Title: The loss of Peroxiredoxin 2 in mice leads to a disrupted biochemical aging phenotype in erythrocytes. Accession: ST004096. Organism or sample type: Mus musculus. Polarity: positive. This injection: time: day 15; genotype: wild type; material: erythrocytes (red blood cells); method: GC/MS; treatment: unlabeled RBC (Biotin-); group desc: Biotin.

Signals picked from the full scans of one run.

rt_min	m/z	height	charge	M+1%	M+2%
15.77	205.6	1.5e5	-	-	-
15.78	193.1	3.0e5	-	-	-
15.78	356.1	8.2e4	-	-	-
15.78	266.0	6.9e4	-	-	-
15.78	239.3	6.5e4	-	-	-
15.78	55.1	6.4e4	-	-	-
15.78	145.2	6.2e4	-	-	-
15.79	251.1	6.9e4	-	-	-
15.79	205.1	1.4e5	-	-	-
15.79	280.0	1.0e5	-	-	-
15.79	267.5	7.4e4	-	-	-
15.79	295.2	7.2e4	-	-	-
15.79	343.4	6.2e4	-	-	-
15.80	222.2	6.8e4	-	-	-
15.80	179.1	6.4e4	-	-	-
15.81	119.0	1.1e5	-	-	-
15.81	86.9	6.9e4	-	-	-
15.82	72.5	2.4e5	-	-	-
15.82	203.3	6.2e4	-	-	-
15.82	340.0	7.7e4	-	-	-
15.82	268.1	8.5e4	-	-	-
15.83	135.1	1.2e5	-	-	-
15.83	329.1	6.2e4	-	-	-
15.83	238.9	6.9e4	-	-	-
15.84	265.3	1.1e5	-	-	-
15.84	72.1	1.0e5	-	-	-
15.84	343.1	1.5e5	-	-	-
15.84	253.1	6.5e4	-	-	-
15.84	146.6	1.2e5	-	-	-
15.85	251.1	8.9e4	-	-	-
15.85	133.9	8.1e4	-	-	-
15.85	177.1	1.2e5	-	-	-
15.85	165.1	6.2e4	-	-	-
15.86	204.9	1.3e5	-	-	-
15.86	178.9	7.0e4	-	-	-
15.86	280.2	9.6e4	-	-	-
15.86	355.6	8.1e4	-	-	-
15.86	190.2	7.9e4	-	-	-
15.86	87.1	7.3e4	-	-	-
15.87	132.2	7.7e4	-	-	-
15.87	96.0	2.4e5	-	-	-
15.88	72.4	3.3e5	-	-	-
15.88	265.1	1.0e5	-	-	-
15.88	414.9	6.9e4	-	-	-
15.88	326.1	8.3e4	-	-	-
15.88	339.5	6.7e4	-	-	-
15.89	340.8	2.4e5	-	-	-
15.89	312.5	8.8e4	-	-	-
15.89	417.1	6.4e4	-	-	-
15.89	202.9	6.3e4	-	-	-
15.89	253.1	8.0e4	-	-	-
15.90	131.0	9.2e4	-	-	-
15.90	269.1	6.2e4	-	-	-
15.90	205.2	1.7e5	-	-	-
15.90	129.3	9.4e4	-	-	-
15.90	97.0	6.6e4	-	-	-
15.91	265.6	7.5e4	-	-	-
15.91	311.3	2.6e5	-	-	-
15.91	203.8	8.2e4	-	-	-
15.91	340.3	8.0e4	-	-	-
15.92	205.7	2.3e5	-	-	-
15.92	95.3	6.9e4	-	-	-
15.93	311.0	1.7e5	-	-	-
15.93	279.8	9.1e4	-	-	-
15.93	190.3	6.5e4	-	-	-
15.93	220.8	1.4e5	-	-	-
15.94	77.1	9.3e4	-	-	-
15.94	146.1	8.9e4	-	-	-
15.94	339.1	7.8e4	-	-	-
15.94	146.5	1.7e5	-	-	-
15.94	415.1	9.1e4	-	-	-
15.94	312.1	8.6e4	-	-	-
15.94	249.1	8.2e4	-	-	-
15.95	57.1	1.0e5	-	-	-
15.95	218.9	7.0e4	-	-	-
15.95	134.6	8.0e4	-	-	-
15.95	284.1	7.2e4	-	-	-
15.95	163.1	6.4e4	-	-	-
15.96	67.2	7.2e4	-	-	-
15.96	401.3	7.2e4	1	40	-
15.96	146.6	2.2e5	-	-	-
15.96	117.2	6.5e4	-	-	-
15.96	398.8	6.4e4	-	-	-
15.97	204.8	1.3e5	-	-	-
15.97	118.7	8.9e4	-	-	-
15.98	145.9	7.9e4	-	-	-
15.99	401.1	9.6e4	-	-	-
15.99	103.0	6.4e4	-	-	-
15.99	205.3	1.7e5	-	-	-
15.99	297.3	7.6e4	-	-	-
15.99	284.1	6.6e4	-	-	-
16.00	77.0	6.8e4	-	-	-
16.00	87.1	6.5e4	-	-	-
16.00	59.1	8.8e4	-	-	-
16.00	89.0	6.2e4	-	-	-
16.01	195.1	8.6e4	-	-	-
16.01	176.8	6.9e4	-	-	-
16.01	149.1	8.8e4	-	-	-
16.01	135.3	6.1e4	-	-	-
16.02	204.7	1.2e5	-	-	-
